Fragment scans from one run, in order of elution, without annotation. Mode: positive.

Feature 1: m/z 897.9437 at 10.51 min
strong (>30%): 810.5861 369.3524 577.5198 881.7144 600.4998
medium (5-30%): 599.5081 576.5021 369.3666 552.5068 313.2864 810.6396 576.5199 552.5416 894.8487

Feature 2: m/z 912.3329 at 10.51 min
strong (>30%): 608.8583 609.8644 607.8523 610.8706 611.8760
medium (5-30%): 591.5356 612.8859 601.5154 603.5283 613.8885 577.5157 599.5018 627.5322 613.5200

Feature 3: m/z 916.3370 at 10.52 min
strong (>30%): 916.3368 611.8786 612.8850
medium (5-30%): 613.8897 610.8715
weak (<5%): 614.8925 913.3947

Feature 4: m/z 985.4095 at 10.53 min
strong (>30%): 985.4011
medium (5-30%): 102.1286 88.1138
weak (<5%): 103.1316 601.5249 89.1173 369.3536 908.6373

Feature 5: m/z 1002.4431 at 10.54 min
strong (>30%): 1002.4425
medium (5-30%): 102.1290
weak (<5%): 984.8665 653.5524 985.8635 369.3418 369.3595 703.5458 689.6367 921.5757 985.8284 705.5939 703.6410 103.1320

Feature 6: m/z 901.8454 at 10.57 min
strong (>30%): 580.5367 578.5211 602.5208 628.5361 884.7748 577.5171 604.5359 579.5329 600.5048 601.5164 627.5305
medium (5-30%): 603.5332 599.5011 313.2727

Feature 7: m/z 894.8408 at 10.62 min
strong (>30%): 894.8420
medium (5-30%): 88.1130
weak (<5%): 859.7145 877.6987 369.3502 847.6677 829.6651 579.5172 578.5205 313.2848 847.6943 595.3959 592.3658 552.4896

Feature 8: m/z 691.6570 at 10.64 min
strong (>30%): 370.3545 369.3507
weak (<5%): 161.1327 674.5924 147.1171 243.2106 135.1171 175.1482 244.2142

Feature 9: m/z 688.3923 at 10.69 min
strong (>30%): 369.3511
medium (5-30%): 653.4707 384.3750 370.3542 135.1155
weak (<5%): 483.3717 688.3917 671.4338 671.5837 483.3826 102.1286 397.2241 370.3724 305.2508

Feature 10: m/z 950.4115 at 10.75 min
strong (>30%): 950.4066 645.9460
medium (5-30%): 613.8848
weak (<5%): 644.9370 646.9537 612.8840 614.8878 879.7244 933.6981

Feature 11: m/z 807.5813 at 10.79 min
strong (>30%): 747.5544
medium (5-30%): 369.3497 807.5779 319.1922 379.2171
weak (<5%): 337.2019 748.5558

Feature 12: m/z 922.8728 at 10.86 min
strong (>30%): 922.8691
medium (5-30%): 88.1133 577.5161 579.5327 605.5475
weak (<5%): 649.5162 532.4517 74.0972 887.7203 623.4947 625.5126 551.5180 369.3507 601.5024

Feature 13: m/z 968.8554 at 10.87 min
strong (>30%): 968.8549
medium (5-30%): 671.5952 951.8320 599.5023
weak (<5%): 673.6135 669.5839 936.7886 619.5734 647.5860 623.5785 621.5774 597.4784 883.7584 369.3510

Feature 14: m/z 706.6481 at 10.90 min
strong (>30%): 383.3666 706.6401 689.6144 305.2486
medium (5-30%): 385.3844 369.3473 135.1183 243.2091 247.2475
weak (<5%): 301.2853 149.1311 287.2406 163.1484 95.0865

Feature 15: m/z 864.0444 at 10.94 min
strong (>30%): 564.5448 566.5535 563.5436
medium (5-30%): 590.5554 565.5533 604.5230 846.7831 604.5426 589.5531 846.8307 846.7672 88.1226 590.5913
weak (<5%): 561.5135

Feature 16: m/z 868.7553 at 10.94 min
strong (>30%): 580.5356 581.5381 579.5332
weak (<5%): 866.0294 253.2518

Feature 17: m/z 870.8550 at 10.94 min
strong (>30%): 582.5416 581.5392 583.5455 580.5359
medium (5-30%): 579.5334

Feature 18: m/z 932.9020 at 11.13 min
strong (>30%): 635.5949 659.5939 575.5012 633.5778 631.5617 603.5315
medium (5-30%): 605.5481 577.5168 661.6088 915.8347 687.6277
weak (<5%): 547.4691 549.4818 263.2367

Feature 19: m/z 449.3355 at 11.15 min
strong (>30%): 449.3335 59.0634
medium (5-30%): 389.1289 329.2209 430.9095 414.3489
weak (<5%): 102.1284

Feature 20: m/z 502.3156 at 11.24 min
strong (>30%): 502.3229 88.1123 369.3503
medium (5-30%): 485.3481 247.2064 369.3617 359.2057 467.4037 147.1193
weak (<5%): 500.7210 102.1298 149.0220 285.2429 133.0803

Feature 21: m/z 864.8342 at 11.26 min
strong (>30%): 864.8388 591.5679 565.5519
medium (5-30%): 847.8133 563.5388 593.5812 577.5170 549.4899
weak (<5%): 829.6719 579.5522 605.5524 551.4980 537.5160 565.5057

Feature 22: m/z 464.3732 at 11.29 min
strong (>30%): 464.3703 74.0982 447.3480
medium (5-30%): 447.1086 326.9823 343.0154 149.0208 429.0896 431.0838 341.0119 88.1142 429.0742
weak (<5%): 391.3000 223.0660

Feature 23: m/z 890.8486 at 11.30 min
strong (>30%): 890.8463 593.5810 617.5815
medium (5-30%): 575.4973 591.5701 589.5496 873.8190 603.5293 873.9174
weak (<5%): 619.5906

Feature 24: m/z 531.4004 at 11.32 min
strong (>30%): 529.7427 141.0999 105.0002
medium (5-30%): 97.1015 111.1160

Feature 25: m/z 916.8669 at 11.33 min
strong (>30%): 916.8571 529.4589 619.5988 545.4544 473.3957
medium (5-30%): 601.5048 203.1061 615.5769 643.5922 161.0969 899.8405 617.5829 621.6014 219.1048

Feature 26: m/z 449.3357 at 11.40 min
strong (>30%): 449.3353 59.0629
medium (5-30%): 102.1305 149.0237

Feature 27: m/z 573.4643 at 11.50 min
strong (>30%): 59.0632 370.3583 538.4607 88.1104
medium (5-30%): 182.1871 538.3166 383.3087 369.3542

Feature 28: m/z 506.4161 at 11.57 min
strong (>30%): 116.1440 506.4182
medium (5-30%): 88.1143 102.1275
weak (<5%): 89.0722

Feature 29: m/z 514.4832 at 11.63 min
strong (>30%): 88.1132 514.4796
medium (5-30%): 369.3549 323.0329 497.4069 407.2479 401.3425 394.1621 394.2939 102.1287 116.1452 479.3124 479.3751 231.1720

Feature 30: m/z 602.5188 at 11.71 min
strong (>30%): 602.5179 88.1134
weak (<5%): 483.3673 455.3440 585.3577 427.3109 525.2196 441.3183 555.2641 369.3471 567.5177 469.3464

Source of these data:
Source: Rattus norvegicus
Method: reversed phase LC-QTOF
Material: plasma
Time: 52 weeks of diet
Treatment: ad libitum feeding
Feeding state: Fast
Genotype: low capacity runner
Data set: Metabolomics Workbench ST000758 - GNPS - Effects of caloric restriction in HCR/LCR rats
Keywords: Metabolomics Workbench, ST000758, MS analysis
